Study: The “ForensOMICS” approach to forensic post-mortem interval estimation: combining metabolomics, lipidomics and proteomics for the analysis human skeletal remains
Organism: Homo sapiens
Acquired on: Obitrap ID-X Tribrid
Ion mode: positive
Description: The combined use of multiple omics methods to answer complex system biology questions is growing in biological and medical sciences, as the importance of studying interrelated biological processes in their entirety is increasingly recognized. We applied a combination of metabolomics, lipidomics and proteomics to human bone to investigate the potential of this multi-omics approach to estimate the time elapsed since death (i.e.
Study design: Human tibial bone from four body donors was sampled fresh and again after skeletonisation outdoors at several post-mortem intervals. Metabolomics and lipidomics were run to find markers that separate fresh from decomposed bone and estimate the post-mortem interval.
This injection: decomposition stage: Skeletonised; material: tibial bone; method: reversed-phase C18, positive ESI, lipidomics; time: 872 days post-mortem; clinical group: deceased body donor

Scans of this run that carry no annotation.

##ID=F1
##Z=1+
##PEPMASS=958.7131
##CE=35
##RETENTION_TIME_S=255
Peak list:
107.085:3
160.012:4
169.134:3
216.153:3
224.855:3
260.107:3
277.215:5
293.210:5
344.719:3
372.254:4
373.178:3
410.062:3
659.442:4
958.703:100
//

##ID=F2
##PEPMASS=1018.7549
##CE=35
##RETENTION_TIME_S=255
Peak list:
102.871:8
106.054:7
107.085:13
111.906:9
123.116:13
130.061:10
142.109:11
212.971:13
265.739:13
272.701:12
301.148:13
310.784:15
348.373:14
1018.745:100
//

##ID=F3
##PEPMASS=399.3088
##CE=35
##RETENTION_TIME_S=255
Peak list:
79.888:5
293.944:6
399.309:100
//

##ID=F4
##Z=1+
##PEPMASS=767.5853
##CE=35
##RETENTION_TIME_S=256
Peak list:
141.096:63
145.000:66
158.069:59
175.954:62
221.967:68
304.328:100
493.419:74
512.775:76
//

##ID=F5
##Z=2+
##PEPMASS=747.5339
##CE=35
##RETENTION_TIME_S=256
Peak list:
133.086:100
147.354:11
147.355:11
173.456:22
173.465:15
177.112:52
199.125:11
221.138:22
265.164:12
341.341:18
385.368:15
730.538:15
747.542:35
1257.902:10
//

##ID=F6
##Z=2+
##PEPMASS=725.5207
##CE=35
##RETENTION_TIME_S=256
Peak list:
133.086:100
173.460:79
177.112:51
199.125:13
221.138:35
243.151:12
309.190:11
341.341:18
353.216:12
717.509:14
725.515:10
784.490:9
1080.801:9
1125.821:13
//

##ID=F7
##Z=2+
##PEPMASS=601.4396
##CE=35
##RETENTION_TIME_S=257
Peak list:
133.086:100
134.089:12
173.459:67
175.096:12
177.112:53
199.125:9
221.138:23
221.639:9
222.142:8
243.153:8
283.175:12
309.191:8
829.746:8
965.717:11
//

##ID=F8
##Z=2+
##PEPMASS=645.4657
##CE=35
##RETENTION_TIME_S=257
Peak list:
184.073:7
647.485:100
//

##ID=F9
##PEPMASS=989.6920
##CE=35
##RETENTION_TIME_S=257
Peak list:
133.086:28
177.112:16
227.200:16
244.254:16
377.083:15
393.995:15
536.093:15
588.648:16
594.901:19
611.871:15
699.960:18
710.649:16
818.837:16
989.685:100
//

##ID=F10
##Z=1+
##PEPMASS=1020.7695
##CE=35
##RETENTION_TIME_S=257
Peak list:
109.101:56
119.085:31
121.101:51
131.085:47
133.086:34
149.132:37
151.112:40
161.132:35
261.220:34
277.216:48
293.211:52
336.888:29
751.644:33
1020.768:100
//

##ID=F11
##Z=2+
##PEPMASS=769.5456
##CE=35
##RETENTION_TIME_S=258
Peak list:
133.086:81
148.282:9
152.524:8
168.929:9
173.454:39
173.463:100
177.112:36
192.595:10
215.523:11
218.528:10
267.727:10
512.396:11
601.047:10
1238.887:12
//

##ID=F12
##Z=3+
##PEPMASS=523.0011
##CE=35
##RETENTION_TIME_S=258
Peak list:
133.086:100
147.344:16
147.354:45
147.365:39
147.375:22
173.455:52
173.465:59
177.112:50
184.073:18
199.125:20
221.138:28
395.239:17
562.340:17
789.289:16
//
